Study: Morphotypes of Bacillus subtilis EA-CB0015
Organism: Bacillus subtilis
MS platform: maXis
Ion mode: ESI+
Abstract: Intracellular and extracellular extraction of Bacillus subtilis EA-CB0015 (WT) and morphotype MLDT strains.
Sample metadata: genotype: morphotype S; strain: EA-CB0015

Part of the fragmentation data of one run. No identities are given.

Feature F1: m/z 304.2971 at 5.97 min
212.237(100%)
304.297(62%)
302.300(22%)
213.239(17%)
220.885(7%)
115.983(6%)
284.260(5%)
189.008(5%)
204.243(5%)
114.037(5%)
221.034(5%)
106.093(5%)
246.109(4%)
231.132(4%)
250.099(4%)
193.081(4%)

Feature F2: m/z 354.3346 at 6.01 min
354.332(100%)
336.323(21%)
106.091(7%)
102.101(5%)
255.234(4%)
207.082(4%)
277.115(4%)
264.951(3%)
124.079(3%)
189.003(3%)
337.354(3%)
95.093(3%)
171.010(3%)
296.153(3%)
196.888(3%)
129.039(3%)
103.093(3%)
311.348(3%)
245.073(3%)
245.045(3%)
260.872(3%)

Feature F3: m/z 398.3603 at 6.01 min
398.360(100%)
336.325(98%)
337.323(13%)
380.357(9%)
133.971(8%)
310.299(5%)
102.094(4%)
129.111(3%)
150.115(3%)
381.356(3%)
147.112(3%)
379.317(3%)
130.952(3%)
154.162(3%)
373.968(3%)
247.931(3%)
212.198(3%)
146.126(3%)
98.965(3%)
218.003(3%)
290.927(3%)
304.011(3%)
240.993(2%)
296.295(2%)
196.905(2%)
199.047(2%)
224.201(2%)
188.956(2%)
177.159(2%)
278.964(2%)
300.110(2%)
213.960(2%)
277.961(2%)
121.101(2%)
271.930(2%)
210.962(2%)

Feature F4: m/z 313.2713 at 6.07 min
174.187(100%)
202.211(93%)
230.142(49%)
184.207(43%)
164.045(36%)
244.948(36%)
103.101(35%)
297.338(32%)
246.959(30%)
175.189(30%)
226.008(29%)
117.055(28%)
203.227(27%)
226.938(26%)
260.055(26%)

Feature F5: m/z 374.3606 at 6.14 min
312.324(100%)
374.360(75%)
313.327(20%)
102.094(9%)
356.351(6%)
268.299(2%)
150.112(2%)

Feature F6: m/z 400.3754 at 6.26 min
400.377(100%)
338.339(71%)
339.342(22%)
382.364(5%)
102.095(4%)
132.106(2%)
150.115(2%)
312.327(2%)

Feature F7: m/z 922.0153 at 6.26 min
922.013(100%)
656.880(8%)
109.034(5%)
452.096(5%)
296.946(4%)
678.641(4%)
162.078(4%)
576.149(4%)
116.919(3%)
485.135(3%)
324.148(3%)

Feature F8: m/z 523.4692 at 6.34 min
195.004(100%)
176.993(41%)
327.288(38%)
521.286(25%)
447.245(12%)
328.293(10%)
429.238(10%)
269.044(7%)
523.469(7%)
367.289(5%)
111.122(5%)
177.993(5%)
447.706(4%)
179.000(4%)
449.305(4%)
505.271(4%)
209.079(3%)
280.152(3%)
429.274(3%)
125.099(3%)
115.042(3%)
251.009(3%)
123.084(3%)
402.230(3%)
447.294(3%)
256.263(3%)
185.100(3%)
200.921(3%)
380.945(3%)
220.918(3%)
196.014(3%)
337.239(3%)

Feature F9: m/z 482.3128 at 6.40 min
283.261(100%)
341.304(17%)
284.264(14%)
164.130(8%)
283.221(7%)
211.027(6%)
244.086(6%)
135.121(6%)
167.106(5%)
173.017(5%)
342.299(5%)
98.990(5%)
284.233(5%)
408.252(5%)
226.135(5%)
463.817(5%)
298.161(5%)
285.262(5%)
338.231(5%)
397.149(5%)
109.106(5%)
243.051(5%)
293.167(4%)
200.061(4%)
217.025(4%)
351.131(4%)

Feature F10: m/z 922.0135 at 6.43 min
922.014(100%)
301.137(36%)
290.917(6%)
259.063(5%)
327.840(5%)
297.245(5%)
263.134(4%)
347.102(4%)
294.840(4%)
307.077(4%)
365.131(4%)
451.168(4%)
262.794(4%)
298.335(4%)
319.981(4%)
843.147(4%)

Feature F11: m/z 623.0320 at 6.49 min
540.005(100%)
623.032(81%)
477.988(39%)
558.016(32%)
475.991(23%)
393.971(23%)
455.986(19%)
413.978(15%)
331.950(15%)
415.971(13%)
541.008(13%)
351.960(7%)
289.943(7%)
353.957(5%)
352.941(5%)
478.986(5%)
125.994(5%)
457.981(5%)
291.938(5%)
287.947(5%)
204.974(5%)
290.924(5%)
245.937(4%)
333.948(4%)
311.947(4%)
274.932(4%)
391.979(4%)
373.963(4%)
349.966(3%)
329.957(3%)
371.962(3%)
292.923(3%)
269.938(3%)

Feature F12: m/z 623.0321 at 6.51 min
540.005(100%)
623.033(88%)
477.989(42%)
558.016(29%)
475.993(22%)
455.986(21%)
393.971(19%)
415.970(15%)
413.976(14%)
541.010(12%)
331.954(12%)
289.942(9%)
351.959(9%)
457.981(8%)
478.987(6%)
353.954(5%)
269.937(5%)
395.965(5%)
416.960(5%)
373.964(5%)
329.957(5%)
290.927(5%)
349.965(4%)
411.981(4%)
291.938(4%)
309.948(4%)
333.948(4%)
287.948(4%)
125.994(4%)
247.932(4%)
311.945(4%)
391.972(4%)
559.027(4%)
245.938(4%)
371.962(4%)
204.976(4%)

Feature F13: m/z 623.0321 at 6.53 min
540.005(100%)
623.033(99%)
477.989(39%)
558.015(34%)
455.987(24%)
475.992(24%)
393.969(21%)
413.978(16%)
331.952(13%)
415.974(13%)
541.011(10%)
457.983(9%)
351.959(9%)
289.942(9%)
478.988(6%)
333.948(6%)
125.994(5%)
353.954(5%)
287.946(4%)
291.936(4%)
269.934(4%)
395.962(4%)
329.957(4%)
311.947(4%)

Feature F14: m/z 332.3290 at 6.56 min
240.269(100%)
332.327(80%)
241.268(24%)
330.333(16%)
240.234(8%)
194.108(6%)
330.291(6%)
106.091(5%)
151.048(5%)
238.908(5%)
197.088(5%)
136.067(4%)
163.002(4%)
215.033(4%)

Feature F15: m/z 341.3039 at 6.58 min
106.053(100%)
326.265(22%)
95.090(12%)
109.105(8%)
239.239(8%)
280.258(6%)
204.962(4%)
137.066(4%)
289.208(3%)
252.271(3%)
97.091(3%)
209.075(3%)
223.200(3%)
339.248(3%)
166.155(3%)
221.103(3%)

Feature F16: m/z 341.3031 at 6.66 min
341.304(100%)
230.247(22%)
174.185(12%)
109.104(9%)
231.257(8%)
111.120(8%)
231.137(7%)
212.239(6%)
156.141(6%)
121.105(6%)
213.132(5%)
257.100(5%)
226.250(5%)
207.210(5%)
197.078(5%)
257.163(5%)
324.323(5%)

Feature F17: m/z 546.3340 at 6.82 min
375.171(100%)
319.108(45%)
376.173(23%)
431.233(20%)
263.045(11%)
320.115(11%)
432.234(6%)
487.294(6%)
488.297(3%)
393.191(2%)
433.235(2%)
509.278(2%)
377.169(2%)

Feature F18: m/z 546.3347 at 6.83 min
375.169(100%)
319.110(35%)
376.175(30%)
431.234(26%)
320.116(9%)
263.044(6%)
432.241(4%)
393.180(4%)
487.299(4%)
509.279(4%)
264.052(3%)
377.181(3%)
337.117(2%)
476.009(2%)

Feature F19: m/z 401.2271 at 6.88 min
401.232(100%)
253.141(16%)
340.364(15%)
372.251(13%)
129.018(12%)
247.931(11%)
190.967(9%)
185.082(9%)
212.947(8%)
157.019(7%)
341.356(6%)
201.955(6%)
345.097(6%)
283.256(5%)
340.199(5%)
399.296(5%)
372.209(5%)
384.254(5%)
135.077(5%)
122.990(5%)
112.993(4%)
135.967(4%)
309.933(4%)
376.950(4%)
130.054(4%)
154.977(4%)
172.958(4%)
188.922(4%)
295.103(4%)
345.181(4%)

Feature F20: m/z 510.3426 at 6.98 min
311.292(100%)
507.266(39%)
256.262(37%)
283.263(37%)
312.293(24%)
341.302(19%)
508.281(14%)
311.247(11%)
284.266(9%)
244.084(7%)
155.009(7%)
260.947(5%)
109.103(5%)
311.149(5%)
510.343(5%)
134.093(4%)
481.843(4%)
177.088(4%)
181.009(4%)
239.206(4%)
209.081(4%)
125.097(4%)
508.236(4%)
207.212(4%)
133.084(4%)
296.026(4%)

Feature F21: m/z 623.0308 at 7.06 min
540.005(100%)
623.031(78%)
477.988(36%)
558.014(29%)
475.993(25%)
393.969(24%)
455.985(20%)
413.975(20%)
541.007(14%)
351.958(13%)
331.951(13%)
415.970(12%)
457.983(8%)
353.951(7%)
289.940(6%)
287.947(6%)
395.965(4%)
290.925(4%)
373.967(4%)
291.937(4%)
333.946(4%)
559.017(4%)
416.962(4%)
329.958(4%)
274.932(4%)
354.940(4%)
292.923(3%)
352.948(3%)
394.969(3%)
267.941(3%)
309.951(3%)
311.947(3%)
478.983(3%)
391.976(3%)
125.995(3%)
371.963(3%)

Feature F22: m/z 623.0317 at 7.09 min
623.031(100%)
540.003(100%)
477.986(40%)
558.014(34%)
475.992(25%)
455.986(18%)
393.969(17%)
413.973(17%)
415.971(16%)
331.952(12%)
351.956(12%)
541.004(11%)
289.941(9%)
457.982(7%)
395.959(6%)
291.935(5%)
373.962(5%)
290.927(4%)
287.948(4%)
333.948(4%)
329.959(4%)
478.993(4%)
411.977(4%)

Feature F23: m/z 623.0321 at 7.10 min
540.005(100%)
623.030(91%)
477.987(43%)
558.017(28%)
393.969(26%)
455.985(23%)
475.994(20%)
415.970(16%)
413.973(15%)
541.008(13%)
331.952(13%)
351.958(10%)
289.941(8%)
457.982(7%)
373.961(6%)
287.947(5%)
329.957(5%)
349.964(5%)
311.942(5%)
291.940(4%)
309.949(4%)
248.978(4%)
478.990(4%)
274.930(4%)
269.935(4%)
395.966(4%)
290.926(4%)
352.942(4%)
353.956(4%)
411.982(4%)
333.948(3%)
292.922(3%)

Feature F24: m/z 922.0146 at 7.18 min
922.015(100%)
507.262(7%)
437.199(5%)
234.121(5%)
557.088(5%)
291.861(5%)
330.967(5%)
227.108(5%)
375.305(5%)
463.237(5%)
230.980(5%)
162.079(4%)
523.480(4%)
703.796(4%)
825.369(4%)
326.274(4%)
238.965(4%)
646.455(4%)
790.019(4%)

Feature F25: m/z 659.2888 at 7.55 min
659.289(100%)
583.255(7%)
163.108(6%)
439.199(5%)
160.121(4%)
406.189(4%)
202.144(4%)
285.913(4%)
261.182(4%)
582.250(3%)
394.087(3%)
337.031(3%)
523.460(3%)

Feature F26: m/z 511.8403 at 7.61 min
199.182(100%)
227.175(95%)
201.123(80%)
328.186(49%)
338.229(37%)
229.118(36%)
356.241(32%)
256.264(31%)
441.266(27%)
209.190(26%)
342.200(26%)
213.161(24%)
185.163(24%)
245.185(23%)
228.177(22%)
200.182(20%)
102.058(20%)
451.315(18%)
283.261(18%)
469.320(18%)
183.112(16%)
215.103(15%)
310.229(14%)
132.104(14%)
135.118(13%)
283.202(11%)
226.213(10%)
395.258(10%)
191.177(10%)
357.247(10%)
326.238(8%)
130.052(8%)
329.190(8%)
187.106(8%)
423.323(8%)
267.243(8%)

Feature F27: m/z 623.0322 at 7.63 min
540.004(100%)
623.031(91%)
477.988(36%)
558.016(33%)
475.992(22%)
393.970(22%)
455.985(19%)
413.974(15%)
415.971(13%)
541.007(13%)
351.957(11%)
331.953(11%)
289.942(6%)
457.979(6%)
559.017(6%)
353.957(6%)
290.924(5%)
395.964(5%)
274.934(5%)
245.934(5%)
329.957(5%)
287.950(5%)
309.953(4%)
478.980(4%)
373.962(4%)
269.934(4%)

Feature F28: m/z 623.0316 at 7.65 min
540.006(100%)
623.032(93%)
477.988(41%)
558.016(30%)
475.993(20%)
393.969(19%)
455.988(14%)
413.976(14%)
415.971(12%)
541.010(11%)
351.956(9%)
331.951(9%)
457.979(7%)
329.959(6%)
373.965(6%)
289.942(6%)
269.933(6%)
559.023(5%)
291.938(5%)
245.936(5%)
353.954(5%)
395.965(5%)
416.952(5%)
292.923(5%)
290.925(5%)
274.929(4%)
478.989(4%)
333.947(4%)
602.016(4%)
287.948(4%)
309.952(4%)
476.995(4%)
204.977(4%)
311.948(4%)
354.939(4%)
125.993(3%)

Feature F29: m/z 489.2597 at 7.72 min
489.259(100%)
341.167(14%)
369.328(8%)
137.133(7%)
288.930(7%)
263.049(6%)
213.111(6%)
179.118(5%)
487.151(5%)
305.129(5%)
369.748(5%)
228.219(5%)
342.173(5%)
295.301(5%)
316.177(5%)

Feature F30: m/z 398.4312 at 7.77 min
398.433(100%)
230.246(18%)
202.198(3%)
248.955(3%)
258.281(3%)
266.961(3%)
116.973(3%)
226.267(3%)
380.418(3%)
132.006(2%)
286.937(2%)
174.162(2%)
226.245(2%)
121.097(2%)
238.962(2%)
201.014(2%)
212.241(2%)
117.959(2%)
168.056(2%)

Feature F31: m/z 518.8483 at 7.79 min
227.176(100%)
199.180(96%)
201.124(71%)
229.117(45%)
328.184(40%)
352.246(39%)
370.257(36%)
342.203(33%)
441.269(31%)
223.203(29%)
215.104(28%)
102.060(27%)
245.185(24%)
228.176(21%)
130.053(20%)
483.341(19%)
326.243(18%)
324.254(18%)
240.231(16%)
205.196(16%)
342.262(15%)
213.160(15%)
200.181(13%)
135.116(11%)
295.234(11%)
109.100(11%)
269.184(10%)
132.103(10%)
267.239(10%)
395.263(10%)
154.161(9%)
329.194(9%)
283.196(8%)
243.138(8%)
413.265(8%)
455.288(8%)

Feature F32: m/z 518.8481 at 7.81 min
227.174(100%)
199.180(77%)
201.123(64%)
352.247(46%)
328.185(44%)
229.117(31%)
342.199(28%)
370.258(27%)
102.058(26%)
441.268(22%)
215.104(18%)
223.205(18%)
324.253(15%)
183.115(15%)
245.189(14%)
213.160(14%)
228.176(13%)
135.121(13%)
296.192(13%)
132.105(13%)
185.165(12%)
205.194(12%)
240.232(12%)
455.283(10%)
459.276(10%)
483.336(9%)
130.051(9%)
295.233(9%)
200.181(9%)
423.265(9%)
334.229(9%)
285.144(8%)
154.161(8%)
396.261(8%)
442.273(8%)
269.181(7%)

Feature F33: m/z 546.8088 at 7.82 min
133.104(100%)
213.142(48%)
132.101(38%)
245.192(27%)
330.125(24%)
105.064(24%)
352.251(22%)
116.061(21%)
153.094(21%)
102.059(21%)
497.178(21%)
515.207(20%)
308.119(18%)
325.258(18%)
131.091(18%)
471.183(18%)
125.098(17%)
509.226(16%)
413.196(16%)
115.082(16%)
480.179(16%)
131.033(16%)
187.111(15%)
286.830(15%)
371.685(15%)
145.098(15%)
466.205(15%)
213.050(15%)
377.307(15%)
401.220(15%)
231.150(14%)
425.723(14%)
193.081(14%)
233.166(14%)
285.103(14%)
308.090(14%)

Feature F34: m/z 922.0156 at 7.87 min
922.013(100%)
195.009(10%)
415.231(10%)
381.291(9%)
550.321(8%)
551.496(8%)
523.451(7%)
123.116(7%)
194.984(7%)
524.465(7%)
479.054(7%)
561.130(6%)
215.036(6%)
243.228(6%)
448.137(6%)
737.341(6%)
619.351(6%)
393.334(6%)
754.465(6%)
919.546(5%)
259.157(5%)
200.961(5%)
563.453(5%)

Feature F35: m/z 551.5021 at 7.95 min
549.318(100%)
551.497(33%)
109.104(31%)
123.121(19%)
97.106(11%)
95.092(10%)
151.148(9%)
255.094(9%)
181.097(8%)
437.253(8%)
323.148(8%)
137.136(8%)
165.161(8%)
381.290(7%)
123.052(7%)
223.132(7%)
151.033(7%)
156.071(7%)
124.125(7%)
205.193(6%)
209.082(6%)
133.101(6%)
401.222(6%)
298.283(6%)
123.085(6%)
173.027(6%)
210.111(6%)
111.122(6%)
383.345(5%)
239.235(5%)
393.265(5%)
151.007(5%)
283.276(5%)
363.252(5%)
194.091(5%)
264.975(5%)

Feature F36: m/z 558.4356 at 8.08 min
256.262(100%)
558.436(29%)
257.266(19%)
102.096(3%)

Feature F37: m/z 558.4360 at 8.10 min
256.262(100%)
558.435(28%)
257.265(19%)

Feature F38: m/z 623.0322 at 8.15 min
540.005(100%)
623.031(94%)
477.989(40%)
558.017(34%)
393.969(24%)
475.992(23%)
455.984(19%)
413.972(16%)
415.972(15%)
331.954(14%)
541.008(12%)
395.964(7%)
287.945(7%)
289.942(7%)
457.979(7%)
351.957(7%)
290.928(7%)
559.016(7%)
204.972(6%)
411.979(6%)
291.939(6%)
373.960(5%)
478.985(5%)
311.946(5%)
333.948(5%)
349.960(5%)
309.950(4%)
353.950(4%)
245.936(4%)
416.967(3%)
125.993(3%)

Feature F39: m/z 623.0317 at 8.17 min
540.005(100%)
623.033(82%)
477.988(43%)
558.016(34%)
475.994(32%)
393.970(24%)
455.987(23%)
413.975(18%)
415.973(16%)
331.953(11%)
351.961(9%)
289.942(8%)
541.009(8%)
457.983(8%)
478.989(6%)
395.967(6%)
290.925(6%)
291.939(6%)
353.953(5%)
311.949(5%)
204.973(5%)
373.964(4%)
559.022(4%)
247.930(4%)
333.948(4%)
391.977(4%)
329.955(4%)
125.994(4%)
269.937(4%)
416.957(4%)
287.950(3%)
411.981(3%)
332.941(3%)
349.964(3%)
476.996(3%)

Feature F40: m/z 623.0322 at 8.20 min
540.006(100%)
623.031(85%)
477.990(50%)
558.017(33%)
475.991(25%)
393.969(21%)
455.987(18%)
413.974(18%)
331.951(17%)
415.971(16%)
541.009(13%)
351.956(10%)
289.942(9%)
457.981(7%)
333.948(6%)
291.937(6%)
353.957(6%)
395.963(5%)
329.956(5%)
559.017(5%)
478.988(5%)
373.960(5%)
287.948(4%)
125.993(4%)
456.987(4%)
352.944(4%)
371.963(4%)
204.973(4%)
354.948(4%)
269.938(4%)
245.935(4%)
290.927(3%)
411.979(3%)
